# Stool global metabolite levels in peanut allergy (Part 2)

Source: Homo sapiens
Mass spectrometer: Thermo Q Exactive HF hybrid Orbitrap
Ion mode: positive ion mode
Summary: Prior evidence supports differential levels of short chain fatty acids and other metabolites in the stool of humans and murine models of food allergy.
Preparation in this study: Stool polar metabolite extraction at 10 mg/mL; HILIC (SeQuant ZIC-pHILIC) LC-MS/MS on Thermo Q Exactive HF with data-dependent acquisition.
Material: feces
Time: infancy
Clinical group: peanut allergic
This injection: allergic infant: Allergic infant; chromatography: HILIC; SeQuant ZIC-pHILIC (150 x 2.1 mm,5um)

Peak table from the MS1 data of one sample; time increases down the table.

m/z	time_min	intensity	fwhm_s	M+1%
475.185	11.28	2.9e5	18	-
244.203	11.28	2.5e5	35	-
86.097	11.28	2.3e5	24	-
259.139	11.28	2.1e5	17	-
90.086	11.28	1.8e5	12	-
110.061	11.28	1.6e5	10	-
90.040	11.30	1.0e6	6	6
224.056	11.30	6.4e5	13	12
384.152	11.30	1.8e5	17	-
261.146	11.30	1.6e5	17	-
400.145	11.33	6.7e5	15	15
239.138	11.33	3.5e5	16	-
355.159	11.33	3.3e5	15	-
259.142	11.33	2.5e5	14	-
313.113	11.33	2.4e5	14	-
190.023	11.33	1.8e5	15	-
295.097	11.33	1.7e5	11	-
295.094	11.33	1.5e5	18	-
279.120	11.35	1.0e6	13	13
279.118	11.35	1.0e6	13	13
180.087	11.35	6.8e5	29	-
400.148	11.35	6.4e5	13	15
131.082	11.35	4.5e5	7	-
139.018	11.35	3.4e5	13	-
214.083	11.35	2.5e5	12	-
268.104	11.35	2.4e5	22	-
244.201	11.35	2.2e5	22	-
102.092	11.35	2.1e5	14	-
287.170	11.35	2.1e5	11	-
166.087	11.35	1.7e5	34	-
249.146	11.35	1.6e5	12	-
290.136	11.35	1.6e5	20	-
336.128	11.35	1.6e5	15	-
291.156	11.35	1.5e5	13	-
250.093	11.35	1.5e5	52	-
335.093	11.35	1.5e5	22	-
102.056	11.38	5.1e5	14	-
270.117	11.38	3.6e5	16	-
591.255	11.38	2.9e5	24	28
274.138	11.38	2.8e5	18	-
298.153	11.38	2.5e5	20	18
287.173	11.38	2.5e5	10	-
298.149	11.38	2.2e5	18	20
162.077	11.38	2.0e5	7	-
313.116	11.38	1.9e5	13	-
355.163	11.38	1.7e5	16	-
375.222	11.38	1.7e5	15	-
402.163	11.38	1.4e5	23	-
249.144	11.38	1.4e5	24	-
126.048	11.40	4.0e5	12	-
125.997	11.40	3.3e5	6	-
302.133	11.40	3.1e5	20	10
140.035	11.40	2.4e5	17	-
127.022	11.40	2.4e5	9	-
274.141	11.40	2.1e5	15	-
412.169	11.40	1.7e5	14	-
291.153	11.40	1.6e5	16	-
256.094	11.42	6.1e5	17	11
302.136	11.42	3.3e5	21	10
591.249	11.42	2.7e5	27	30
213.099	11.42	2.1e5	34	-
169.134	11.42	1.8e5	17	-
144.066	11.42	1.7e5	22	-
255.099	11.42	1.5e5	9	-
238.093	11.45	2.3e5	22	-
128.071	11.45	2.3e5	9	-
227.073	11.45	1.8e5	13	-
121.069	11.47	4.7e5	12	16
171.150	11.47	1.8e5	40	-
120.090	11.47	1.4e5	14	-
206.103	11.50	9.2e5	15	10
84.081	11.50	5.5e5	13	-
256.092	11.50	5.5e5	17	12
225.184	11.50	5.5e5	16	13
402.158	11.50	2.3e5	8	-
238.091	11.50	1.7e5	25	-
96.045	11.50	1.6e5	22	-
274.102	11.50	1.5e5	23	-
192.076	11.50	1.4e5	5	-
225.061	11.53	4.3e5	16	-
210.098	11.53	3.4e5	36	-
219.098	11.53	3.2e5	16	-
389.165	11.53	2.9e5	41	-
204.088	11.53	1.8e5	18	-
127.022	11.53	1.6e5	5	-
129.103	11.53	1.6e5	11	-
330.141	11.55	7.1e5	30	15
139.018	11.55	6.1e5	24	-
203.053	11.55	5.8e5	16	-
149.579	11.55	5.6e5	16	-
219.098	11.55	4.2e5	7	-
267.096	11.55	3.0e5	11	-
189.076	11.55	2.7e5	13	-
270.102	11.55	2.5e5	11	-
209.056	11.55	2.1e5	16	-
129.103	11.55	1.9e5	16	-
288.076	11.55	1.8e5	22	-
163.060	11.55	1.6e5	13	-
283.105	11.55	1.5e5	5	-
330.138	11.58	7.3e5	34	15
